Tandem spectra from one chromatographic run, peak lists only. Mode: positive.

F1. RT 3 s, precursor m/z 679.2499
m/e                 relative abundance
337.1036            508
338.1039            73
339.1083            22
365.1335            999
366.1369            263

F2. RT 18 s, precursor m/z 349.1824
m/e                 relative abundance
105.0341            55
110.0370            52
119.0211            77
125.0608            148
131.0194            58
137.0692            56
139.0384            97
143.0201            53
153.0541            210
174.0544            52
175.0504            59
182.9954            52
185.0813            163
189.0076            63
199.0426            54
203.0508            128
207.0179            68
231.0836            64
349.1815            999

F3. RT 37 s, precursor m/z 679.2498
m/e                 relative abundance
163.0737            25
243.0937            22
337.1031            460
338.1027            88
365.1357            999
366.1382            229
367.1372            38

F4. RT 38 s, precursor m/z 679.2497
m/e                 relative abundance
337.1052            415
338.1028            68
365.1347            999
366.1395            214
367.1419            20

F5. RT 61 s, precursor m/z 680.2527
m/e                 relative abundance
337.1041            377
338.1067            42
339.1061            25
365.1355            999
366.1391            225
367.1449            34

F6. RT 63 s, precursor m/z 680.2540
m/e                 relative abundance
337.1036            490
338.1039            60
365.1344            999
366.1378            211

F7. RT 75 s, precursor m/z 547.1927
m/e                 relative abundance
233.0782            136
234.0789            27
337.1036            999
338.1085            210
339.1122            30

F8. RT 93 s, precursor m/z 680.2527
m/e                 relative abundance
243.1034            23
337.1033            561
338.1074            73
365.1351            999
366.1371            209
367.1404            57

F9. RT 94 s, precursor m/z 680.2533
m/e                 relative abundance
337.1024            544
338.1050            123
365.1349            999
366.1369            206
367.1446            22

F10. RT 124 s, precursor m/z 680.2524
m/e                 relative abundance
243.0989            41
337.1036            509
338.1069            94
365.1350            999
366.1381            160

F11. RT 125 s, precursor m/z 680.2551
m/e                 relative abundance
243.1022            31
244.1024            27
337.1043            573
338.1038            83
365.1337            999
366.1358            150

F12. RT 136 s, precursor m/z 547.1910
m/e                 relative abundance
206.9757            35
233.0774            139
234.0902            42
300.8351            33
304.0417            27
307.8383            28
308.8614            31
335.9760            44
337.1045            999
338.1083            321
339.1064            40
377.9522            45
415.0391            34
433.4472            38
449.1141            32
545.3625            45

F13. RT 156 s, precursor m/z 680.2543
m/e                 relative abundance
243.0959            23
337.1033            546
338.1071            111
365.1349            999
366.1374            285

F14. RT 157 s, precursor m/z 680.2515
m/e                 relative abundance
337.1032            420
338.1071            126
365.1340            999
366.1382            210
367.1349            24

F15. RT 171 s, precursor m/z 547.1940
m/e                 relative abundance
133.0829            20
140.0458            28
145.0463            34
165.0411            23
176.0221            30
189.0210            22
194.9330            23
205.0595            26
210.9880            22
223.0968            26
229.0248            24
233.0780            128
234.0836            28
235.0053            24
265.0641            28
267.1152            20
293.0966            23
295.1199            21
317.1250            21
337.1034            999
338.1047            234
339.0925            21
365.1298            23
369.1006            21
381.8418            21
382.0184            28
383.0868            21
384.1397            20
429.1208            23
440.1684            20
449.2178            24
459.9778            23

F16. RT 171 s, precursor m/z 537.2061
m/e                 relative abundance
123.0419            30
164.9227            29
182.9817            23
223.0976            117
225.0753            23
225.1096            185
226.1169            30
237.0478            28
243.0654            23
251.1215            22
275.0805            22
284.9982            21
297.0440            21
300.9713            27
303.0009            27
305.2202            20
317.1915            21
319.1431            20
322.1186            20
323.0868            25
337.1036            999
338.1067            230
339.1079            37
339.1354            26
345.0948            21
356.9986            21
360.1530            27
365.1412            30
366.1414            25
366.9571            21
441.1266            21
474.0826            23
529.2570            22

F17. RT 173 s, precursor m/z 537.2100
m/e                 relative abundance
149.0607            21
165.0929            23
217.0345            20
218.0534            23
223.0915            36
225.1047            105
262.0792            24
267.0384            30
281.0472            21
337.1032            999
338.1096            236
339.1107            32
439.2521            24
464.0154            22
486.0012            24
497.0662            23

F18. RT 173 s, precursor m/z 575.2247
m/e                 relative abundance
150.0591            70
151.0344            62
177.0162            55
197.1110            101
213.0886            84
233.0779            140
258.9918            86
261.1083            387
263.0879            69
263.1682            54
272.1420            57
277.0615            82
299.0676            70
299.1066            86
304.0404            90
317.0975            99
318.8446            59
318.9365            88
337.1005            740
338.1031            147
341.1546            71
345.0877            101
354.8199            55
365.1344            999
366.1357            315
367.1349            59
370.9722            79
376.9390            66
382.0450            63
389.0881            83
409.0960            95
423.9913            74
464.2368            76
514.2588            74
535.1918            99
554.5562            95

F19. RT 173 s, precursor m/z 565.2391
m/e                 relative abundance
105.0327            40
149.0575            83
194.0499            44
205.0441            45
223.0861            54
225.1082            71
235.0297            40
235.0581            47
243.0997            79
244.1031            45
251.1238            455
252.1187            102
253.1375            89
255.0374            44
284.0866            58
294.9075            64
301.1072            45
324.0711            65
333.0297            63
337.1036            199
338.1162            83
345.0160            58
346.1244            41
364.2596            47
365.1337            999
365.1871            47
366.1416            185
367.1381            76
371.0849            85
383.1022            46
385.0762            54
397.0573            43
411.0911            49
425.0540            44
431.0565            40
537.1386            40

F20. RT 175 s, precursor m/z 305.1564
m/e                 relative abundance
94.0406             123
105.0383            95
119.0052            55
123.0460            57
133.0307            56
137.0586            148
139.0378            67
142.0560            52
157.1016            54
169.0783            71
177.0485            52
181.0216            50
181.0851            53
182.9819            59
197.0078            53
199.0403            70
202.0623            49
203.0036            57
205.0081            66
209.0172            47
211.0362            55
213.0767            66
215.0229            87
217.0546            51
219.0658            56
228.0310            54
228.9611            45
233.0685            50
240.0654            47
251.0676            60
252.1175            56
257.0717            50
258.0730            65
259.0919            68
277.1844            62
305.1537            999

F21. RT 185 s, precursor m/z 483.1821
m/e                 relative abundance
105.0352            95
137.1334            106
139.0054            73
149.0621            70
153.1142            94
155.0350            60
158.0881            88
169.0240            123
169.9362            76
171.1116            76
173.0435            82
189.0602            112
196.0614            84
229.0932            95
236.9986            86
251.1177            82
251.1355            119
253.1312            90
261.1045            64
264.9865            91
275.1130            104
278.9907            70
283.0525            62
290.0004            95
296.9968            67
303.0748            90
323.1685            69
324.9130            60
337.1135            125
366.0631            80
374.0602            109
376.0886            67
469.0434            64
481.1556            152
481.2634            309
483.1809            999

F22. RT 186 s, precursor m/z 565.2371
m/e                 relative abundance
110.0277            28
139.0409            28
180.8882            30
183.0658            29
185.0460            27
203.0339            26
209.0822            55
213.0896            34
215.0677            27
221.0636            26
229.0801            29
251.1230            999
252.1268            158
253.1132            34
253.1350            33
265.1033            38
266.1217            26
274.0799            71
295.0545            30
299.0996            26
305.1530            28
311.1393            27
323.1479            27
337.1036            351
338.1086            78
357.0132            38
365.1328            129
368.9801            28
405.0302            30
409.0310            26
409.1455            33
446.2439            36
453.9454            26
481.1322            30
491.2075            33
528.8300            28

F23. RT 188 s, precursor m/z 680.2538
m/e                 relative abundance
337.1034            473
338.1057            96
365.1344            999
366.1363            216
367.1386            29

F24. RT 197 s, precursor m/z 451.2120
m/e                 relative abundance
133.0919            57
137.0568            52
147.0928            41
177.0041            47
197.0119            57
202.0137            70
202.1297            47
208.0991            42
209.0918            47
210.0648            56
216.0765            56
219.1044            44
223.0839            81
226.0563            58
229.9837            43
239.1363            43
243.0526            44
265.1361            54
267.1432            52
277.0359            41
279.0952            56
301.0321            52
311.0435            53
315.0890            44
324.8337            46
328.1231            44
332.9656            44
341.1477            41
343.2185            45
393.2030            294
393.2607            62
395.2136            105
402.9992            67
423.1587            43
434.2434            67
451.2144            999

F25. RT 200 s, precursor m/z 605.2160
m/e                 relative abundance
133.0865            286
177.0035            126
233.0776            167
245.0413            154
247.0313            101
249.1097            197
250.1171            123
253.0007            126
261.1022            138
263.1253            107
265.1317            252
267.1186            101
267.1635            120
273.1215            116
291.1166            151
292.0947            162
293.1327            403
295.0596            107
305.9978            109
315.0414            103
321.1266            167
337.1027            251
337.1671            103
349.2248            101
365.1348            999
366.1353            122
397.1225            112
400.9251            120
407.0564            135
453.9883            103
462.0730            139
463.1769            117
472.0017            113
545.2510            110
567.1279            138
590.1996            151

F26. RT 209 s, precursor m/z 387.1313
m/e                 relative abundance
129.0693            83
135.0291            87
137.0989            89
139.0077            131
151.0377            77
153.0177            126
154.9767            62
157.0174            61
177.0482            62
189.1216            75
192.0746            62
193.0365            174
195.0320            433
201.0115            79
205.0258            75
205.0702            68
211.1336            61
213.0124            79
213.0431            570
214.0509            127
219.1078            75
226.0672            65
229.0141            196
231.0538            999
232.0523            129
233.0542            92
233.0903            65
237.0124            77
249.0249            70
249.0602            592
250.0673            88
265.0355            107
265.1504            70
281.1110            66
283.0652            67
295.0870            59

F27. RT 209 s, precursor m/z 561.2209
m/e                 relative abundance
133.0838            89
149.0602            93
163.0714            44
168.0743            47
177.1086            65
182.0504            62
195.0170            48
213.0446            219
215.0265            48
217.0435            44
225.0750            54
227.1653            55
231.0534            429
231.1381            52
232.0562            60
247.1005            49
249.0634            999
249.1075            177
249.1491            60
250.0713            117
251.0562            44
309.1280            48
323.1447            48
337.1004            230
338.1225            78
347.1816            51
351.1977            51
363.1100            48
365.1322            162
369.1562            56
371.0950            64
387.1314            915
388.1322            84
389.1253            54
405.1511            105
452.2167            45

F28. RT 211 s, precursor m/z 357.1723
m/e                 relative abundance
81.0349             84
86.0585             82
93.0661             94
95.0501             85
105.0341            999
121.0714            65
124.0838            61
128.9818            61
133.0708            83
137.0598            71
150.0130            60
155.0886            60
163.0766            176
179.0685            63
181.0490            291
182.0500            85
197.0614            94
199.0653            147
200.0732            91
202.0186            74
211.0750            76
215.0738            207
217.0544            64
219.1071            104
221.9749            77
233.0800            132
235.0972            80
237.0230            58
239.0778            57
263.0875            73
266.0419            63
272.0735            65
281.0213            71
334.2474            68
339.1457            64
355.2011            100

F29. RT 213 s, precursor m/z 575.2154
m/e                 relative abundance
109.0352            74
133.0853            224
149.0602            66
163.1512            85
181.0526            153
182.0544            102
185.0822            102
190.0938            73
207.1500            63
227.1294            83
233.0803            94
251.1003            66
258.0860            78
261.1068            224
262.1087            81
263.1644            125
265.1020            110
265.1413            120
267.1500            102
292.0875            77
297.1111            75
307.1462            64
325.0974            114
337.1019            839
338.1143            92
339.1170            69
345.0362            72
365.1342            999
366.1332            171
389.1431            83
391.9535            81
407.4651            101
433.1218            85
510.6554            71
546.9924            77
573.2021            65

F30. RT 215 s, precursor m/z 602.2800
m/e                 relative abundance
133.0677            59
133.1356            46
151.0755            59
163.1037            47
167.0683            999
168.0753            52
173.1017            43
175.0717            79
177.0081            50
179.0632            73
181.0842            156
193.0841            269
201.1029            44
207.0986            45
211.1308            45
233.1140            127
249.1131            56
251.1294            53
259.1349            53
261.1154            50
263.0918            54
289.1053            59
291.1189            239
323.1433            49
329.0132            51
337.1043            84
339.1128            71
355.1527            153
356.1676            61
361.1404            63
365.1335            93
387.1793            138
405.1921            251
576.2111            46
599.3275            46
600.3290            61

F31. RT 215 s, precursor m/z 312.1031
m/e                 relative abundance
98.9765             79
99.0456             48
105.0341            318
109.0683            41
121.0988            45
139.0398            41
143.0164            76
147.0767            43
149.0597            999
151.0398            53
151.0694            48
153.0544            44
155.1084            61
163.0792            58
167.0744            76
175.0460            67
183.1222            43
189.0982            42
191.0675            48
191.1431            55
199.0974            52
205.0912            44
215.0330            44
218.0962            43
221.0662            51
228.0268            52
240.0822            143
245.0884            45
253.1004            43
255.0553            51
255.0932            50
267.1439            47
271.1305            71
275.1233            44
277.1267            78
295.1428            86

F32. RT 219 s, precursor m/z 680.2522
m/e                 relative abundance
160.0422            25
181.0498            28
337.1038            422
338.1037            69
365.1344            999
365.1862            20
366.1382            233
367.1383            27

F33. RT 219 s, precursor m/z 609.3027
m/e                 relative abundance
181.0489            27
183.0693            21
221.1124            29
265.1478            22
266.1516            23
267.1557            999
268.1573            189
293.1329            58
337.1086            92
365.1374            187
367.1772            21

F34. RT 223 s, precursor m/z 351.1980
m/e                 relative abundance
80.0556             260
100.1123            177
102.0709            249
109.0602            168
114.0363            214
115.0365            236
144.0773            212
149.0528            203
151.0427            177
159.0436            179
160.0432            999
161.0436            212
171.0947            175
173.1342            223
180.0004            170
189.0476            249
191.1041            218
200.0755            212
208.1411            170
215.0246            330
215.0570            371
216.0285            214
221.0698            260
232.1201            246
233.1305            194
235.0895            188
243.1044            231
245.1120            212
247.0794            194
257.0687            170
263.0903            268
279.1026            179
284.8101            183
287.1033            199
308.0761            188
349.1626            207

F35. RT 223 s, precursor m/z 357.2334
m/e                 relative abundance
91.0459             61
95.0852             81
99.0499             59
105.0329            584
117.0876            80
133.0832            58
134.9948            61
138.0631            88
145.0468            62
151.0444            63
160.0737            65
161.1302            110
163.0745            999
165.0900            67
179.0218            81
181.0548            73
183.1141            66
187.0571            62
191.0519            61
191.0888            62
204.0673            78
211.1326            81
224.0471            56
249.1272            65
258.8942            57
285.1131            71
287.0882            72
290.0137            57
301.0904            70
305.1771            69
318.0100            58
332.2206            67
338.1652            59
339.2329            64
355.2040            77
355.2809            277

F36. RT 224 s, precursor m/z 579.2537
m/e                 relative abundance
137.0338            40
139.0363            44
181.0475            108
183.1008            41
203.0335            34
206.0818            38
217.0140            41
221.0162            36
225.0883            38
235.1088            37
241.0773            49
250.0724            33
262.1137            44
263.1261            148
265.1059            37
265.1389            642
266.1451            39
267.1538            436
275.1366            44
279.0458            49
293.1430            33
304.1349            40
325.0687            35
337.1022            999
337.1709            41
338.1073            189
339.1143            40
365.1298            68
366.1383            66
367.1406            50
411.1250            36
412.9471            43
519.1926            35
551.1558            35
563.2714            33
577.2233            239

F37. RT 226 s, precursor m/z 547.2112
m/e                 relative abundance
149.0558            26
154.0643            30
165.0731            30
192.0543            24
209.0838            24
223.1019            29
229.0920            34
232.0867            25
233.0776            124
247.1015            30
256.0552            31
265.1373            54
285.1267            347
286.1313            88
291.1168            28
301.1029            37
303.1369            51
305.1004            30
305.1349            46
307.1221            29
307.1512            202
308.1201            29
308.1520            39
319.0741            29
328.1636            25
337.1035            999
337.1677            41
338.1061            172
338.2133            26
365.0504            27
365.1451            27
373.0687            25
481.2421            26
492.0443            37
537.1583            31
547.2142            308

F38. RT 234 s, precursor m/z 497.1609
m/e                 relative abundance
151.0421            61
152.0453            77
177.0532            64
181.0530            155
194.0558            63
198.0611            58
210.1069            67
212.1089            69
213.0768            81
229.1011            68
241.1436            62
247.1021            107
263.0832            96
265.1053            64
267.0502            64
267.1575            124
281.1292            64
298.0571            68
307.1457            440
307.1856            72
308.1550            144
322.0845            57
330.0911            66
337.1034            70
341.1135            92
351.0929            64
351.1750            83
357.1116            79
365.1243            88
381.2145            91
399.1787            77
400.1859            75
437.1426            148
495.1732            60
495.2970            75
497.1638            999

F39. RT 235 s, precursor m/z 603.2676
m/e                 relative abundance
227.0584            105
245.0684            242
246.0719            24
263.0792            502
264.0826            49
281.0904            54
415.1626            999
416.1654            171
417.1695            37
433.1735            57

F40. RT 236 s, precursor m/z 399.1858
m/e                 relative abundance
137.0437            30
155.0547            26
173.0653            32
191.0748            99
193.0701            111
194.0709            44
195.0648            30
203.1084            30
211.0901            899
212.0925            110
213.0786            24
229.0905            999
230.0935            182
231.0886            133
247.1020            769
248.1034            148
249.0999            73
381.1745            143
382.1758            72
399.1844            121

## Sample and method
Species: Homo sapiens
Instrument: maXis
Study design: Swab samples from pediatric cystic fibrosis patients were profiled by LC-MS/MS for metabolomics.
Sample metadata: method: maXis LC-MS/MS; clinical group: pediatric cystic fibrosis
Data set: Pediatric CF samples
Tags: Cystic fibrosis, pediatric
